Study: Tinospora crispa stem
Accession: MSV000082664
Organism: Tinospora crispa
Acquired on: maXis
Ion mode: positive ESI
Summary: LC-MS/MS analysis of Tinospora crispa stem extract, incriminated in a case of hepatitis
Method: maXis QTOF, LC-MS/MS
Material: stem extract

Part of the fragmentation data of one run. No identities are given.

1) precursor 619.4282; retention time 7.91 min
256.931 702
266.997 510
276.856 659
285.957 702
308.766 680
308.928 595
331.947 531
348.882 914
349.838 595
376.942 595
381.784 595
399.913 574
414.875 659
426.728 553
428.969 786
429.778 638
437.732 553
445.787 531
446.786 553
449.025 808
451.709 510
458.091 531
463.132 617
464.848 574
465.028 680
465.952 595
475.771 808
490.797 553
505.750 850
506.775 595
518.739 702
540.002 999
541.010 595
546.855 680
566.209 531
591.213 680

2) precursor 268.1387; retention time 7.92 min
95.050 102
100.955 106
113.907 164
114.951 133
122.098 141
124.083 110
132.942 97
133.027 141
138.988 270
139.072 177
146.931 124
147.112 141
165.070 124
179.084 217
180.979 168
183.915 155
185.095 208
185.934 155
189.071 71
190.078 774
191.085 999
192.086 195
192.924 106
193.045 199
207.081 172
208.092 243
209.089 97
213.922 150
218.071 203
219.086 256
231.084 93
231.110 119
236.081 93
237.090 97
250.865 119
251.111 164

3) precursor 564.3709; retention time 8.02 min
107.967 615
133.084 692
143.072 615
177.010 563
186.102 922
191.032 717
233.116 794
261.792 768
272.848 743
290.962 563
299.058 589
299.971 717
303.175 743
316.865 589
317.212 615
330.888 871
332.898 666
335.258 666
351.001 999
368.734 717
374.946 768
378.826 692
409.746 794
409.787 717
422.140 692
427.757 794
429.764 743
432.862 615
436.123 640
445.783 589
464.758 717
465.858 948
486.753 692
508.655 819
515.945 589
549.290 615

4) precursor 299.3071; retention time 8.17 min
93.070 158
95.084 162
97.064 323
103.076 999
105.068 141
107.084 141
109.099 170
110.107 170
111.116 224
117.091 896
121.101 116
125.130 104
126.143 166
131.086 112
131.108 145
135.114 158
139.992 129
142.872 141
142.920 104
144.924 104
145.120 216
147.129 162
156.991 203
159.137 149
165.900 141
168.926 116
174.900 133
177.860 108
200.916 145
215.092 153
222.033 137
225.092 112
248.935 124
252.907 108
262.893 120
269.139 153

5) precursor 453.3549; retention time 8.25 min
100.075 104
100.112 181
107.969 144
117.138 124
133.067 107
139.086 144
159.113 157
159.983 144
172.989 127
173.047 100
182.153 254
201.897 157
209.164 702
210.149 521
221.035 117
226.191 337
226.214 160
227.171 107
228.179 154
238.191 130
272.132 110
297.753 114
308.271 144
312.942 134
326.278 147
327.285 331
328.876 130
329.344 120
336.232 411
336.871 174
337.232 187
352.347 110
367.217 107
435.333 505
436.336 999
437.333 157

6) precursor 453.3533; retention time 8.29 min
127.089 199
184.017 384
209.164 999
210.149 351
228.160 192
250.932 251
269.936 199
272.926 271
278.893 179
280.924 285
295.194 351
297.879 218
299.147 192
299.185 258
299.295 232
299.754 185
319.814 185
323.228 185
324.993 179
327.286 185
332.976 199
339.219 185
341.804 199
343.267 258
348.183 232
348.951 291
348.999 192
355.025 218
365.868 225
374.004 179
376.736 245
409.752 212
424.918 271
435.336 867
435.382 192
436.344 338

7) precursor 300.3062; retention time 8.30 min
91.056 144
93.070 578
97.101 193
103.075 999
105.036 144
107.088 295
111.082 169
117.091 523
121.101 343
125.096 150
130.891 162
131.105 355
133.105 156
136.879 150
140.049 162
145.121 193
150.132 169
153.126 301
156.890 162
163.148 144
167.953 180
184.832 162
186.871 150
193.878 180
194.997 138
200.017 253
201.115 199
203.941 162
211.904 205
215.015 301
215.200 211
218.871 229
220.880 169
229.877 235
238.923 217
256.176 205

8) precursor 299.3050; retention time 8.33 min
95.087 76
97.065 200
97.101 131
100.989 234
101.064 200
103.074 723
109.981 248
110.107 165
111.081 248
112.094 90
115.074 124
116.924 62
117.090 999
119.050 96
121.101 489
143.927 152
148.933 138
149.068 200
150.973 365
158.928 200
184.863 200
190.904 145
194.946 158
210.903 207
215.900 172
226.930 193
229.956 186
245.111 214
262.930 165
286.015 152

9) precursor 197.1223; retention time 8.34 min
97.967 190
103.054 179
105.070 999
106.988 271
107.081 118
109.064 159
109.102 210
112.048 108
112.972 102
116.063 123
116.977 164
117.066 359
119.050 205
121.067 164
124.970 241
125.000 128
125.891 77
133.101 379
152.062 195
156.976 31
157.081 138
163.038 190
174.986 149
181.086 31

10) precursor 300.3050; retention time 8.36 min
93.071 417
97.065 552
97.100 245
97.992 184
99.082 221
103.075 999
104.075 215
107.085 392
117.090 968
118.092 165
121.101 570
125.133 184
131.106 386
135.119 208
150.984 215
160.879 141
166.898 202
167.086 165
172.905 165
177.055 215
177.171 178
177.992 159
180.887 147
189.043 172
190.890 159
195.101 196
204.899 245
206.942 282
214.977 172
223.068 190
224.018 184
225.862 245
229.011 153
233.018 135
257.141 165
258.248 153

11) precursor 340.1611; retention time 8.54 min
99.080 53
101.059 61
103.075 88
104.079 84
117.090 72
121.103 107
122.104 98
130.988 56
131.106 95
151.006 58
159.138 67
163.146 59
187.170 64
194.039 67
204.090 67
231.902 53
233.929 63
240.851 53
248.907 58
264.103 52
264.930 52
291.097 59
294.111 82
296.147 52
299.295 267
300.301 95
303.118 55
308.093 122
309.099 125
309.142 56
322.112 114
324.122 999
325.127 628
326.130 223
338.140 67
340.158 297

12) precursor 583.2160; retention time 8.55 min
145.109 199
172.084 193
185.059 193
200.079 204
201.090 243
215.964 204
223.112 193
254.106 193
257.080 221
267.168 204
277.106 199
280.109 243
281.113 309
291.104 276
297.118 315
297.139 243
299.127 260
307.097 260
311.132 243
325.129 193
326.118 226
337.229 210
339.121 309
353.100 221
353.120 193
359.907 210
366.937 204
372.129 260
373.118 237
383.241 210
385.127 320
389.120 193
403.139 999
404.146 320
413.868 199
435.792 199

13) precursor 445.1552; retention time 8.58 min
117.973 322
127.987 314
162.028 248
174.052 223
180.932 347
200.054 289
204.936 239
207.090 231
223.868 289
240.975 305
247.132 256
249.148 999
261.800 256
265.061 305
265.144 272
283.130 231
296.940 248
303.797 239
314.824 248
334.847 347
343.387 429
351.288 231
353.837 322
354.096 264
368.997 297
389.843 289
397.321 297
400.740 281
405.191 380
426.009 958
426.146 322
427.005 421
427.141 380
427.688 256
443.009 272
445.157 347

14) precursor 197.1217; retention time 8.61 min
92.055 144
93.070 364
98.034 169
98.076 220
104.917 161
105.070 999
105.996 93
106.072 237
107.083 305
109.105 288
112.981 322
116.977 144
119.047 245
124.029 178
130.948 195
131.085 229
132.961 229
133.103 474
136.903 245
137.071 203
139.076 152
144.997 237
146.073 296
151.011 288
153.000 245
160.911 195
160.975 220
161.870 85
170.839 178
171.031 178
171.904 237
180.990 254
182.084 322

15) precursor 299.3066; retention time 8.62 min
95.084 194
97.101 194
99.079 217
103.076 999
104.077 182
105.067 253
109.102 388
111.079 229
117.089 182
121.101 370
122.105 159
133.940 223
135.117 488
139.111 159
140.068 335
146.966 235
147.119 241
151.001 170
155.102 200
155.143 212
158.928 147
164.917 153
176.978 159
178.167 300
194.937 206
198.884 176
201.188 176
212.864 206
220.864 182
224.106 194
226.917 217
260.892 170
281.169 182
282.151 176
297.109 182
299.304 182

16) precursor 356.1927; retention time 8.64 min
97.992 214
112.899 161
128.976 202
142.959 172
145.018 226
152.985 196
156.893 196
170.000 155
177.078 172
188.108 161
192.102 999
193.104 606
204.101 351
213.030 190
222.026 178
230.897 208
248.897 196
251.099 190
257.876 184
261.161 149
279.117 178
286.185 208
290.913 232
293.083 184
293.173 161
296.132 339
298.143 339
299.297 315
305.856 178
308.131 149
312.162 172
327.142 149
329.129 208
336.295 262
341.157 244
342.162 315

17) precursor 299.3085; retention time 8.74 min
91.052 112
95.085 340
97.081 162
97.107 87
103.058 141
103.076 614
107.085 116
108.087 112
110.115 120
111.118 141
117.091 999
121.100 191
125.097 228
131.949 100
131.977 124
141.114 328
145.122 240
146.032 108
153.068 162
154.957 91
158.925 108
159.140 124
162.052 95
163.037 195
164.893 153
167.029 182
168.922 133
169.914 112
174.953 133
182.154 137
193.129 95
198.077 211
199.204 162
200.183 108
213.061 129
269.924 124

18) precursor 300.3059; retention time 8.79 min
91.054 593
103.073 804
104.077 455
104.951 268
105.025 244
110.103 260
111.083 219
111.116 309
112.898 195
112.914 195
113.096 219
115.078 268
117.090 999
119.098 219
121.101 430
125.100 195
128.871 195
130.919 268
131.106 414
139.108 227
150.857 179
152.985 244
153.127 235
158.929 187
171.030 317
179.997 244
184.884 244
187.060 292
199.844 203
203.864 260
204.952 406
212.966 195
222.972 195
224.902 219
245.912 171
255.078 203

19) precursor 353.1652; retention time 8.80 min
83.964 297
130.982 297
133.967 91
140.068 182
148.006 371
161.062 223
162.855 198
180.010 50
192.103 999
192.956 272
193.100 289
198.992 330
203.051 182
216.909 297
218.902 165
219.895 239
222.035 165
233.022 91
243.926 248
248.936 215
252.932 223
255.828 272
257.030 322
262.814 272
263.917 421
269.833 165
283.164 215
289.133 223
293.841 190
294.120 66
299.294 231
312.882 182
348.004 182

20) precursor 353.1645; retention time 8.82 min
101.951 138
105.069 101
115.957 125
118.925 129
123.045 162
127.019 150
142.079 117
148.932 97
155.991 121
177.079 202
188.920 146
192.102 999
192.848 101
204.054 214
206.835 109
209.041 93
219.089 97
243.126 117
247.895 129
249.829 138
251.219 89
260.952 81
275.121 125
276.878 158
280.794 109
286.805 121
286.866 117
286.927 186
293.914 105
313.209 376
333.843 117
335.236 129
336.836 129
339.184 142
341.159 121
353.163 109

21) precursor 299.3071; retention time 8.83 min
91.054 135
95.084 480
97.064 240
97.102 275
98.067 131
98.985 122
103.076 999
104.079 179
109.102 236
110.974 131
111.082 140
111.115 270
115.083 144
117.091 406
121.099 214
125.025 175
125.132 227
134.928 131
135.119 323
136.926 140
145.127 148
150.098 126
161.058 109
163.147 140
164.899 100
166.077 175
202.058 118
209.161 105
212.915 109
214.935 105
216.865 131
227.085 126
228.125 131
231.054 126
232.813 131
267.022 131

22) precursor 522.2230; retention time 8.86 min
140.068 93
165.096 107
194.937 140
200.006 97
242.114 127
243.874 103
243.904 123
248.811 100
259.862 110
273.099 93
277.074 103
284.128 273
294.922 100
298.105 539
299.112 236
300.914 113
310.108 90
312.124 140
316.939 90
326.916 130
342.884 93
353.881 120
370.748 107
372.178 107
372.835 127
372.887 100
376.131 97
385.131 110
386.187 140
386.853 100
417.027 103
439.181 107
443.484 90
479.512 103
509.195 103
522.217 999

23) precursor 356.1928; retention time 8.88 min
99.986 239
110.975 195
121.027 163
165.090 168
172.072 201
173.081 244
176.119 223
177.078 912
183.116 185
191.102 163
192.102 999
193.105 603
202.856 163
223.080 174
225.828 163
233.095 179
235.763 179
237.088 163
280.108 423
281.118 212
282.114 163
289.171 163
294.126 299
295.194 217
298.138 168
305.219 179
308.017 163
308.131 331
310.129 206
311.188 304
323.147 234
324.155 266
328.166 234
340.155 462
340.244 201
341.165 586

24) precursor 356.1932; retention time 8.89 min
121.064 238
125.026 203
126.031 203
140.074 189
148.079 245
165.094 433
168.995 259
169.835 189
169.895 231
177.082 314
177.952 265
190.089 559
192.105 999
193.107 245
204.915 265
219.081 231
228.937 217
229.008 273
229.952 231
232.961 231
234.096 307
236.968 252
249.084 196
261.940 189
263.126 210
264.138 196
277.078 217
279.098 259
282.122 349
291.895 224
293.122 377
308.125 503
325.140 217
339.793 217
340.152 594
341.162 545

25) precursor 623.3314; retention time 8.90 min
101.071 106
110.096 118
132.990 85
197.972 100
279.131 94
285.092 91
287.862 115
297.006 91
324.092 133
328.774 100
348.157 91
354.206 97
374.197 87
375.139 97
375.215 112
380.946 106
406.717 87
408.824 87
409.211 115
415.820 103
427.226 121
443.258 389
453.833 91
458.801 91
460.256 87
461.262 999
463.278 139
471.335 142
484.852 124
515.740 106
522.672 91
541.077 115
549.194 160
609.213 172
609.237 133
621.209 94

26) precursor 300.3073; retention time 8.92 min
93.070 199
95.086 73
103.055 110
103.075 999
104.079 81
105.070 89
109.100 199
111.078 128
111.115 110
115.113 86
117.091 225
118.093 71
123.115 78
125.003 78
130.925 144
131.106 191
135.117 97
136.119 144
139.889 73
151.009 78
161.132 105
161.923 78
162.859 81
163.146 92
172.949 89
173.154 73
190.875 86
192.930 84
196.139 105
196.962 92
197.048 76
217.895 105
218.976 78
225.909 144
226.894 76
266.257 89

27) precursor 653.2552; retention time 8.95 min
107.968 315
226.928 326
229.036 463
256.078 294
257.131 400
264.203 294
284.111 410
285.029 284
288.995 336
314.822 378
316.968 305
329.728 410
366.358 473
369.142 421
375.056 484
382.790 357
391.863 294
403.803 294
419.170 294
420.851 494
430.683 400
433.142 326
448.717 368
473.178 999
475.003 315
475.187 484
476.895 294
490.296 368
492.199 294
500.686 305
501.163 305
528.061 368
539.925 389
542.934 326
558.885 400
562.268 336

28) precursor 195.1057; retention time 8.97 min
91.054 234
92.060 162
95.046 90
97.066 225
98.966 180
102.939 90
103.052 216
105.031 324
105.070 765
106.070 297
107.049 999
107.085 288
108.056 288
116.949 153
120.059 288
121.099 594
121.947 342
123.080 342
127.009 297
128.983 261
134.846 144
135.046 468
135.081 765
135.987 333
136.048 243
137.016 270
138.078 270
138.949 279
140.957 261
142.988 342
149.094 243
151.112 207
153.003 369
154.000 207
166.926 180
177.088 270

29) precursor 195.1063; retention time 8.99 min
94.957 139
97.967 100
102.935 44
103.053 122
105.069 366
107.049 999
107.084 505
108.056 150
108.091 155
111.947 194
116.953 111
117.932 139
119.045 155
123.080 50
129.070 250
130.925 161
131.085 155
134.033 194
135.041 294
135.080 55
136.084 178
139.115 55
140.994 44
148.099 200
149.031 150
149.100 189
166.943 105
176.940 228
177.077 172
186.943 133
190.891 211

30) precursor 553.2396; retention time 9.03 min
121.065 65
157.100 115
159.080 97
183.081 129
185.100 58
201.092 181
203.107 58
205.084 70
215.103 87
227.106 60
229.086 289
247.098 352
249.127 188
251.143 95
261.111 196
262.118 72
267.139 171
271.137 81
277.123 360
279.136 152
287.107 165
295.132 551
296.136 177
305.118 405
306.120 148
309.149 147
313.142 128
323.128 829
324.132 212
327.158 62
337.145 158
341.139 999
342.142 180
343.149 57
355.154 106
356.157 72

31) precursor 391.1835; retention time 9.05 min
112.990 396
129.056 652
135.081 537
149.024 694
156.094 908
157.101 446
165.052 429
166.074 578
169.064 405
171.084 487
175.111 371
183.080 982
184.087 446
185.097 413
195.080 545
199.113 421
201.051 413
201.090 619
209.097 892
210.103 421
216.089 685
219.112 388
229.090 446
235.111 999
249.127 710
261.117 503
262.101 850
271.072 438
272.083 446
277.121 438
278.127 512
281.082 438
287.102 503
295.134 652
305.124 380
341.139 487

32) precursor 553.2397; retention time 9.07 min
143.086 115
149.062 120
157.102 232
163.075 124
173.091 120
183.081 108
199.113 136
201.057 127
201.088 114
205.086 208
209.095 138
215.106 259
229.085 529
230.094 161
235.110 126
247.098 655
248.098 120
249.127 281
253.119 122
259.110 141
261.114 365
267.137 243
277.122 381
278.125 187
279.135 131
287.105 253
295.133 999
296.136 143
305.118 828
309.151 171
313.145 293
323.128 709
324.137 190
341.137 770
342.140 318
355.153 148

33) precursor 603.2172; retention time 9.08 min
129.065 243
186.100 261
216.846 278
244.783 243
250.932 252
272.087 252
303.127 278
324.097 252
332.797 330
337.813 322
338.952 304
351.790 348
356.954 278
369.104 235
376.939 356
382.873 235
392.138 243
400.807 295
401.904 330
403.983 313
410.161 243
410.708 295
423.919 261
424.177 261
430.286 243
441.149 999
450.836 278
463.696 304
463.849 391
489.333 252
489.896 252
498.730 304
521.053 243
526.457 278
531.633 313
572.202 243

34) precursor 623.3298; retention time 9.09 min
112.072 210
132.986 436
147.042 252
165.100 294
245.116 336
258.099 277
259.048 252
266.998 235
269.918 227
274.858 252
328.192 797
353.835 302
358.843 252
358.901 294
366.224 243
388.973 260
391.883 285
409.093 252
443.250 520
444.250 378
444.818 344
446.129 235
453.975 277
461.264 999
462.263 571
470.099 243
475.695 252
477.214 344
486.806 269
503.803 260
506.958 260
510.780 235
514.826 319
524.276 269
540.749 252
544.922 277

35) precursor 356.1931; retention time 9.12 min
105.036 28
121.063 21
125.062 20
139.076 20
179.113 21
190.083 97
191.094 55
192.103 49
204.099 30
205.107 22
206.117 999
207.119 111
281.874 27
293.115 37
311.124 20
317.202 20

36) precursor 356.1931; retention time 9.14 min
162.091 21
190.087 68
191.093 74
204.102 26
206.118 999
207.121 189

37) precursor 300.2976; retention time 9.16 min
93.069 459
95.085 328
97.065 711
97.101 217
103.075 999
105.070 242
107.086 282
113.059 156
117.091 464
119.086 177
121.101 156
131.107 404
132.904 227
140.999 161
154.064 141
157.895 166
158.930 298
164.920 161
166.946 328
172.900 136
186.020 222
191.921 172
194.939 267
198.929 187
201.184 156
202.970 131
204.937 146
212.861 151
226.892 172
229.016 177
230.928 207
233.191 177
234.825 146
243.974 146
262.897 192
283.118 172

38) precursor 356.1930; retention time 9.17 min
162.090 23
190.086 75
191.094 55
204.101 26
206.118 999
207.121 171

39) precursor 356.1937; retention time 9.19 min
162.091 28
190.087 59
191.093 51
206.117 999
207.121 170

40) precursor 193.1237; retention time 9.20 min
91.053 335
101.940 272
105.070 377
105.933 161
107.050 999
109.100 196
113.938 168
114.970 140
116.930 224
128.852 84
131.973 182
144.082 210
144.995 175
149.107 238
149.137 126
